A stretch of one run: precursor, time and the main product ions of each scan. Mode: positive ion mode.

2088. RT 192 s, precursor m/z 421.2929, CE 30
peak_list = [(81.0699,1),(86.0966,4),(104.1071,1),(125.0001,2),(184.0735,28),(185.0774,2),(303.2319,1),(321.2429,3),(339.2897,1),(421.2927,100)]

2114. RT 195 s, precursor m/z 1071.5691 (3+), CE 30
peak_list = [(86.0965,100),(388.1539,65),(487.2227,32),(489.2793,57),(556.2440,35),(669.3284,39),(675.3581,49),(758.3760,41),(774.4260,39),(873.4946,28)]

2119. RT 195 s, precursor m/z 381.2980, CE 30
peak_list = [(381.1816,1),(381.2978,100),(381.3872,1),(381.4124,1)]

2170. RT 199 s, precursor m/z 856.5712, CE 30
peak_list = [(86.0965,9),(125.0000,5),(184.0736,100),(686.4395,4),(856.5720,11)]

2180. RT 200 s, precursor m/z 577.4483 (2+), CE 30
peak_list = [(101.0960,13),(115.0752,9),(115.1119,66),(117.0912,70),(173.1540,100),(175.1331,28),(219.1011,4),(231.1960,22),(233.1746,25),(291.2177,5)]

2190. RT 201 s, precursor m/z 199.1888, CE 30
peak_list = [(74.0964,1),(100.0756,1),(199.1889,100)]

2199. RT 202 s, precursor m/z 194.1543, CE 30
peak_list = [(98.0602,2),(104.0707,4),(129.0732,1),(135.0440,3),(194.1541,100)]

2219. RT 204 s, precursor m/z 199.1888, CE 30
peak_list = [(74.0965,2),(199.1889,100)]

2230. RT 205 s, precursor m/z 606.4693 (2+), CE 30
peak_list = [(101.0962,14),(115.0752,7),(115.1119,71),(117.0912,76),(159.1381,4),(173.1539,100),(175.1331,32),(231.1959,22),(233.1745,26),(291.2188,5)]

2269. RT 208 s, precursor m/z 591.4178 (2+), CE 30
peak_list = [(147.8488,1),(147.8600,1),(304.2092,1),(305.8036,1),(591.4177,100)]

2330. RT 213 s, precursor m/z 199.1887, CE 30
peak_list = [(74.0966,2),(199.1889,100)]

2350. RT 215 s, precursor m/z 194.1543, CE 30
peak_list = [(98.0600,2),(104.0707,4),(129.0732,2),(135.0440,3),(194.1541,100)]

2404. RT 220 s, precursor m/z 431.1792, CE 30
peak_list = [(184.0735,2),(415.1468,1),(416.1555,2),(431.1789,100)]

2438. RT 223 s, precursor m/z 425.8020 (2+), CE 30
peak_list = [(81.0699,3),(86.0966,9),(95.0857,3),(125.0000,4),(179.1433,4),(184.0736,100),(331.2636,7),(387.2894,10),(425.8020,8),(667.5303,9)]

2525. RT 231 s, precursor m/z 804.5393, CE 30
peak_list = [(86.0965,8),(124.9999,4),(184.0735,100),(222.0891,4),(550.3500,2)]

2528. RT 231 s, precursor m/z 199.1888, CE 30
peak_list = [(74.0964,2),(199.1889,100)]

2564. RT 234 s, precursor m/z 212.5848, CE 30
peak_list = [(73.0743,23),(78.9139,20),(85.0578,20),(141.0005,100)]

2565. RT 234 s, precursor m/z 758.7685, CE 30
peak_list = [(70.0373,22),(184.0735,51),(219.0958,31),(569.4533,100)]

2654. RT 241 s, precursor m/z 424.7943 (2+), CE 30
peak_list = [(81.0700,2),(86.0965,9),(125.0000,4),(175.1483,4),(184.0735,100),(331.2634,8),(387.2896,9),(424.7937,7),(665.5143,9),(666.5164,2)]

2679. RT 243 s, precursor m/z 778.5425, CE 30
peak_list = [(81.0700,5),(86.0966,11),(93.0700,3),(95.0857,5),(121.1015,3),(125.0001,5),(184.0736,100),(321.2427,8),(335.2581,8),(778.5387,4)]

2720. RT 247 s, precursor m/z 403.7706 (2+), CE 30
peak_list = [(93.0700,8),(121.1012,9),(179.1432,10),(203.1540,8),(261.2217,17),(331.2635,17),(333.2609,100),(333.7623,26),(349.2743,31),(405.2997,19)]

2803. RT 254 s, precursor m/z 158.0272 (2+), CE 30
peak_list = [(77.0387,16),(81.0336,3),(95.0492,100),(105.0448,44),(141.0005,99),(158.0272,8)]

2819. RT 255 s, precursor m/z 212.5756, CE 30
peak_list = [(90.4633,11),(95.0488,13),(141.0005,100),(176.3157,11)]

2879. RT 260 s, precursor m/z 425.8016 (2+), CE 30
peak_list = [(81.0700,3),(86.0965,10),(124.9999,4),(175.1485,4),(184.0735,100),(185.0770,3),(331.2631,9),(387.2896,9),(425.8017,7),(667.5299,9)]

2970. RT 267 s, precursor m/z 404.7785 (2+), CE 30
peak_list = [(81.0700,16),(95.0856,13),(109.1012,6),(179.1435,11),(247.2055,8),(261.2215,19),(331.2634,18),(334.2688,100),(334.7704,26),(349.2742,37)]

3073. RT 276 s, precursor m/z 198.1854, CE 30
peak_list = [(83.0856,1),(97.1011,1),(198.1856,100)]

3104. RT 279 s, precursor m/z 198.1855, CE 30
peak_list = [(83.0858,1),(97.1012,1),(198.1856,100)]

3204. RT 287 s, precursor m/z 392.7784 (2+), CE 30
peak_list = [(71.0857,10),(149.0236,14),(150.0268,8),(179.1431,9),(261.2220,14),(322.2686,100),(322.7699,14),(331.2637,14),(349.2742,27),(405.3007,16)]

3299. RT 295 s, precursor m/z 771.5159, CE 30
peak_list = [(81.0700,2),(86.0966,9),(95.0857,3),(125.0000,4),(184.0735,100),(185.0770,14),(195.0031,64),(577.5195,7),(599.5015,3),(771.5168,16)]

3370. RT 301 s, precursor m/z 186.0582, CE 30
peak_list = [(93.0575,1),(106.0653,6),(168.0477,2),(186.0583,100)]

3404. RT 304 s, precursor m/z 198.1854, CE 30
peak_list = [(83.0857,1),(198.1855,100)]

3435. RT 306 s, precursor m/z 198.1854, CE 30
peak_list = [(83.0856,1),(97.1011,1),(198.1855,100)]

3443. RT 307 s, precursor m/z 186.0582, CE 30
peak_list = [(93.0574,1),(106.0652,6),(168.0475,2),(186.0582,100)]

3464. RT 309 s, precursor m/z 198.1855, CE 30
peak_list = [(83.0856,1),(198.1855,100)]

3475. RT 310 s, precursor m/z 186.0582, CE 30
peak_list = [(93.0574,1),(106.0653,6),(168.0477,2),(186.0583,100)]

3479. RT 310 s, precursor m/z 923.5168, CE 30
peak_list = [(467.1715,4),(483.1645,4),(484.1734,4),(511.1589,5),(539.1934,9),(557.2034,7),(585.1987,100),(613.1933,9),(644.2120,16),(645.2198,26)]

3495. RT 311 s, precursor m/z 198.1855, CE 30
peak_list = [(83.0857,1),(97.1016,1),(198.1855,100)]

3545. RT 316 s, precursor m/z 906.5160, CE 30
peak_list = [(481.1885,4),(495.1665,41),(513.1737,2),(527.1934,3),(568.1931,2),(569.2037,11),(596.1906,7),(628.2168,100),(906.5146,10)]

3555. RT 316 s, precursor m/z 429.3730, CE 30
peak_list = [(71.0857,9),(85.1012,7),(149.0963,8),(163.1117,21),(165.0911,100),(177.0910,10),(191.1066,11),(205.1225,12),(219.1402,7),(429.3725,73)]

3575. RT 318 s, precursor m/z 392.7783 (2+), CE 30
peak_list = [(71.0857,12),(149.0235,22),(150.0269,13),(179.1434,11),(261.2218,19),(322.2686,100),(322.7702,25),(331.2636,18),(349.2746,31),(405.3001,18)]

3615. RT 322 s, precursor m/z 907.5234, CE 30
peak_list = [(441.1934,3),(495.1666,7),(496.1741,4),(541.2097,12),(553.2174,3),(569.2037,100),(597.1987,13),(601.2303,3),(628.2170,14),(629.2250,26)]

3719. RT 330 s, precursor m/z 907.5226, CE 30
peak_list = [(441.1929,4),(495.1661,13),(496.1738,5),(541.2088,27),(569.2034,100),(600.2222,5),(601.2303,6),(628.2167,30),(629.2246,31),(819.5061,5)]

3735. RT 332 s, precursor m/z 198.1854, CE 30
peak_list = [(83.0858,1),(97.1015,1),(198.1855,100)]

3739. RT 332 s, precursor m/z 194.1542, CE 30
peak_list = [(98.0601,1),(104.0707,4),(129.0734,1),(135.0442,3),(194.1540,100)]

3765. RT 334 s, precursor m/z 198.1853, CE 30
peak_list = [(83.0858,1),(97.1011,1),(198.1855,100)]

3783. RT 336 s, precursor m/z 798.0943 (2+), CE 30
peak_list = [(86.0965,15),(146.9819,17),(184.0735,100),(502.3293,5),(625.5170,10),(749.5090,8),(786.6014,11),(787.6060,8),(808.5831,19),(809.5858,11)]

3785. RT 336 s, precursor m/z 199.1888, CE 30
peak_list = [(74.0965,2),(199.1888,100)]

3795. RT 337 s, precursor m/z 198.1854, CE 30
peak_list = [(83.0857,1),(97.1016,1),(198.1855,100)]

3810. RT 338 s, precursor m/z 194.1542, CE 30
peak_list = [(98.0600,1),(104.0709,3),(129.0730,1),(135.0443,3),(194.1541,100)]

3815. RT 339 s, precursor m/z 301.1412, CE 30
peak_list = [(106.0654,1),(301.1429,100)]

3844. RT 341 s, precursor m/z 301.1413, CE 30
peak_list = [(106.0654,1),(301.1426,100)]

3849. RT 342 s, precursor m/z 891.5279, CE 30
peak_list = [(455.2085,7),(481.1872,12),(482.1942,8),(527.2299,3),(555.2244,100),(582.2108,3),(583.2190,12),(614.2379,26),(615.2447,35),(891.5239,2)]

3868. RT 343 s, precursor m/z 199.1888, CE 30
peak_list = [(74.0964,1),(100.0758,1),(199.1889,100)]

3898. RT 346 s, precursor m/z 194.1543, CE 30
peak_list = [(98.0600,1),(104.0707,5),(129.0728,2),(135.0443,4),(194.1541,100)]

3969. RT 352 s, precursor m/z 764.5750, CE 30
peak_list = [(102.1278,100)]

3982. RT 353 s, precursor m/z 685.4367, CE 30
peak_list = [(670.4134,1),(685.4363,100)]

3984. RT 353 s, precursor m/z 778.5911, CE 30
peak_list = [(74.0966,7),(116.1435,100)]

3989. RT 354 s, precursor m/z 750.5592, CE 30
peak_list = [(88.1122,100)]

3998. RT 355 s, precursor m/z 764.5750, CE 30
peak_list = [(102.1279,100)]

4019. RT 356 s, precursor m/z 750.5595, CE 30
peak_list = [(88.1122,100)]

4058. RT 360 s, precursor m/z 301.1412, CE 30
peak_list = [(106.0653,1),(301.1425,100)]

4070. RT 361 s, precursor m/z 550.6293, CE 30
peak_list = [(298.3473,3),(550.6287,100)]

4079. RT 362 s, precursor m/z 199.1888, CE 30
peak_list = [(74.0965,1),(100.0759,1),(199.1889,100)]

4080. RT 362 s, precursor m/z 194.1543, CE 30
peak_list = [(98.0603,1),(104.0706,5),(129.0728,2),(135.0440,3),(194.1541,100)]

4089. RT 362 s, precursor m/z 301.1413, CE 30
peak_list = [(106.0648,1),(301.1423,100)]

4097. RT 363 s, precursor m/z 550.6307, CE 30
peak_list = [(298.3469,3),(550.6287,100)]

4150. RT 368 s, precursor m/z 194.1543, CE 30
peak_list = [(98.0599,2),(104.0706,4),(129.0729,1),(135.0445,2),(194.1540,100)]

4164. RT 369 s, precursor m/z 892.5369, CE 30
peak_list = [(481.1874,40),(513.2134,3),(555.2245,5),(582.2111,4),(614.2377,100),(892.5361,3)]

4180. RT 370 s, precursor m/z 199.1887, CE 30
peak_list = [(74.0964,2),(199.1888,100)]

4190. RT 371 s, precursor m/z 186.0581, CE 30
peak_list = [(93.0576,1),(106.0653,6),(168.0476,2),(186.0583,100)]

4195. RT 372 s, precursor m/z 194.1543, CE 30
peak_list = [(98.0600,1),(104.0708,2),(129.0731,1),(135.0439,2),(194.1541,100)]

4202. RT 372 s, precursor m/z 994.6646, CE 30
peak_list = [(102.1279,78),(455.2083,3),(481.1885,9),(482.1948,4),(555.2245,100),(583.2195,13),(614.2387,29),(615.2454,53),(833.5194,4),(893.5419,16)]

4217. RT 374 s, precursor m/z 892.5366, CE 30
peak_list = [(481.1876,37),(513.2131,2),(555.2243,4),(582.2114,5),(614.2377,100),(892.5338,3)]

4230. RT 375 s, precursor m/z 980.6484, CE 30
peak_list = [(455.2062,3),(481.1868,9),(482.1931,5),(555.2244,100),(582.2111,3),(583.2198,13),(614.2371,29),(615.2455,53),(833.5106,4),(893.5422,15)]

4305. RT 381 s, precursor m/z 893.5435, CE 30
peak_list = [(455.2085,6),(481.1876,13),(482.1936,9),(539.2424,17),(555.2244,100),(582.2115,3),(583.2192,10),(614.2379,32),(615.2448,37),(893.5491,6)]

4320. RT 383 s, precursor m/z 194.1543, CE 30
peak_list = [(98.0602,1),(104.0707,3),(129.0728,1),(135.0443,3),(194.1541,100)]

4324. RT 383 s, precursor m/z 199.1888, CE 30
peak_list = [(74.0966,1),(199.1889,100)]

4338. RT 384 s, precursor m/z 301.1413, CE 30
peak_list = [(106.0650,1),(301.1425,100)]

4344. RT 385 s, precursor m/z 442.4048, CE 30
peak_list = [(110.5955,1),(442.4044,100)]

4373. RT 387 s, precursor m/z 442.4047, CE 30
peak_list = [(442.1851,1),(442.4045,100)]

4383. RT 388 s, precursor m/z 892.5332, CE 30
peak_list = [(207.9983,4),(481.1874,66),(482.1955,2),(513.2137,5),(539.1927,3),(553.2103,2),(555.2247,8),(582.2112,6),(614.2377,100),(892.5428,5)]

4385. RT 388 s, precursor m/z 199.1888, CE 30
peak_list = [(74.0966,1),(100.0756,1),(199.1888,100)]

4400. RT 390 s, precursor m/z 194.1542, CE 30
peak_list = [(98.0603,1),(104.0707,3),(129.0732,1),(135.0442,3),(194.1541,100)]

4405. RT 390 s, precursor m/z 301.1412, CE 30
peak_list = [(72.8846,1),(106.0652,2),(107.0683,1),(134.8983,1),(138.1136,1),(219.1080,1),(245.0810,1),(283.1370,1),(301.1432,100)]

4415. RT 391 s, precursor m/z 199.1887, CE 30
peak_list = [(74.0966,2),(83.0855,1),(199.1889,100)]

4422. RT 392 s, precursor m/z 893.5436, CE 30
peak_list = [(455.2086,6),(481.1875,30),(482.1940,9),(513.2139,2),(527.2301,2),(539.2462,7),(555.2245,100),(582.2114,3),(614.2377,68),(615.2444,25)]

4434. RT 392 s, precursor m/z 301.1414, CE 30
peak_list = [(106.0652,1),(301.1424,100)]

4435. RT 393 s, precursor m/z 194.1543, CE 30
peak_list = [(98.0602,1),(104.0707,4),(129.0732,1),(135.0443,3),(194.1541,100)]

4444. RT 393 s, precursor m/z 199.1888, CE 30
peak_list = [(74.0965,1),(100.0759,1),(199.1889,100)]

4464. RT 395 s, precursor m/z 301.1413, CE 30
peak_list = [(106.0648,1),(301.1423,100)]

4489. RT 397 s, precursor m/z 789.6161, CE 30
peak_list = [(87.7312,3),(87.7381,1),(184.0734,1),(197.3932,1),(212.6785,2),(789.6160,100)]

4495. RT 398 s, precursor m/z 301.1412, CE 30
peak_list = [(106.0651,1),(301.1425,100)]

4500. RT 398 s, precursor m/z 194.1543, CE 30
peak_list = [(98.0603,1),(104.0708,3),(129.0730,2),(135.0442,3),(194.1541,100)]

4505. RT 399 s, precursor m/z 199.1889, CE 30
peak_list = [(74.0965,2),(100.0755,1),(199.1889,100)]

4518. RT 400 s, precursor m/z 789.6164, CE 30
peak_list = [(639.5480,2),(640.5479,1),(789.6159,100)]

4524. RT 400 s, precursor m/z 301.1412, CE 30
peak_list = [(106.0651,2),(301.1427,100)]

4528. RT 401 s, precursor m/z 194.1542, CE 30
peak_list = [(98.0601,2),(104.0707,3),(129.0732,2),(135.0443,3),(194.1541,100)]

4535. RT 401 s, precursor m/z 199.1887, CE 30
peak_list = [(74.0966,1),(83.0858,1),(100.0755,1),(199.1889,100)]

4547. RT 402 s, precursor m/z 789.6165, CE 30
peak_list = [(87.7312,3),(87.7380,1),(197.3934,1),(639.5513,1),(789.6161,100)]

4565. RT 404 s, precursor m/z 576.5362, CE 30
peak_list = [(95.0857,100),(109.5545,45),(132.4185,45),(137.2556,47),(169.5842,46),(389.5828,47),(432.1315,58)]

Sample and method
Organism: Arabidopsis thaliana
Instrument: Thermo Q Exactive HF hybrid Orbitrap
Material: plant tissue
Method: lipidomics, CSH C18, positive mode
Study: Arabidopsis Nit1 knockout metabolomics
